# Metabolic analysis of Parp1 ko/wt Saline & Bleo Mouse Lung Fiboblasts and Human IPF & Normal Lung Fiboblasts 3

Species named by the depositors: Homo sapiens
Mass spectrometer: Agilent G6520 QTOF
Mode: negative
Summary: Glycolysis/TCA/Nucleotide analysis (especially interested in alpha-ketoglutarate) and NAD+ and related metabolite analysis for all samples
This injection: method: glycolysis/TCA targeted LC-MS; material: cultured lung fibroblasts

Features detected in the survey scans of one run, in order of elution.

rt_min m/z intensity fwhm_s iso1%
2.26 283.203 1.7e3 11 -
2.26 475.340 1.2e3 20 -
2.26 326.109 8.4e2 11 -
2.28 193.070 3.1e3 20 -
2.28 383.221 3.0e3 22 -
2.28 299.180 1.7e3 18 -
2.28 241.216 1.2e3 30 -
2.28 772.548 1.2e3 11 -
2.28 435.269 1.0e3 9 -
2.29 602.342 2.8e3 38 -
2.29 712.632 1.6e3 8 -
2.29 136.041 1.0e3 9 -
2.29 345.221 9.7e2 11 -
2.29 384.310 9.5e2 32 -
2.29 568.518 9.1e2 12 -
2.29 268.116 8.2e2 13 -
2.29 628.356 7.4e2 6 -
2.31 239.157 3.3e3 23 -
2.31 211.096 2.5e3 23 -
2.31 163.063 1.2e3 15 -
2.31 219.175 1.0e3 12 -
2.31 303.147 1.0e3 11 -
2.31 351.221 1.0e3 9 -
2.33 151.056 2.2e3 13 -
2.33 225.026 1.3e3 30 -
2.34 297.046 2.7e3 28 -
2.34 663.641 1.4e3 4 -
2.34 205.158 1.2e3 18 -
2.34 467.331 1.2e3 18 -
2.34 713.578 1.1e3 6 -
2.34 305.011 1.0e3 9 -
2.36 356.102 1.6e3 21 -
2.36 531.312 1.5e3 23 -
2.36 475.335 1.1e3 8 -
2.38 149.009 2.4e3 20 -
2.38 135.045 1.2e3 19 -
2.38 296.082 1.1e3 10 -
2.38 581.350 9.8e2 5 -
2.38 123.145 9.1e2 17 -
2.39 93.034 1.8e3 11 -
2.39 674.583 1.5e3 16 -
2.39 298.046 9.2e2 7 -
2.41 706.993 2.3e3 43 -
2.41 91.022 2.0e3 30 -
2.41 171.138 1.8e3 48 -
2.41 821.584 1.4e3 6 -
2.41 742.513 1.3e3 4 -
2.41 165.978 1.0e3 15 -
2.41 105.035 8.6e2 9 -
2.41 709.941 8.4e2 19 -
2.43 659.551 3.5e3 7 -
2.43 393.266 3.4e3 12 27
2.43 699.614 3.3e3 7 -
2.43 217.027 1.8e3 8 -
2.43 712.621 1.5e3 11 -
2.43 577.483 1.3e3 12 -
2.43 663.508 1.2e3 8 -
2.43 848.638 1.1e3 10 76
2.44 869.183 9.5e2 10 -
2.44 602.666 8.7e2 11 -
2.44 304.063 8.3e2 10 -
2.44 275.132 8.0e2 6 -
2.46 691.975 2.6e3 23 23
2.46 603.959 1.4e3 25 -
2.46 416.253 1.2e3 8 -
2.46 633.500 1.1e3 5 -
2.46 620.491 1.0e3 7 -
2.46 601.656 1.0e3 10 -
2.46 640.545 9.6e2 10 -
2.46 665.511 9.2e2 9 -
2.46 870.575 9.0e2 5 -
2.46 867.187 7.6e2 10 -
2.46 419.281 7.1e2 7 -
2.48 728.995 3.3e3 23 -
2.48 702.606 2.6e3 7 -
2.48 302.065 2.1e3 13 -
2.48 796.022 1.7e3 21 -
2.48 357.930 1.6e3 22 -
2.48 661.497 1.5e3 7 -
2.48 969.001 1.4e3 27 -
2.48 381.181 1.2e3 9 -
2.48 795.166 1.2e3 11 61
2.48 828.991 1.2e3 21 -
2.48 757.976 1.0e3 9 -
2.48 256.060 8.5e2 8 -
2.48 646.129 7.7e2 7 -
2.48 503.967 7.3e2 12 -
2.49 590.490 2.9e3 11 30
2.49 389.249 2.8e3 7 -
2.49 231.045 1.3e3 14 -
2.49 511.245 1.2e3 12 -
2.49 558.465 1.2e3 13 -
2.49 381.186 1.2e3 15 -
2.49 363.231 1.1e3 10 -
2.49 201.036 8.2e2 9 -
2.49 942.006 7.9e2 17 -
2.49 277.062 7.7e2 4 -
2.51 793.166 1.2e3 11 -
2.53 701.496 1.4e3 5 -
2.53 719.147 1.3e3 11 73
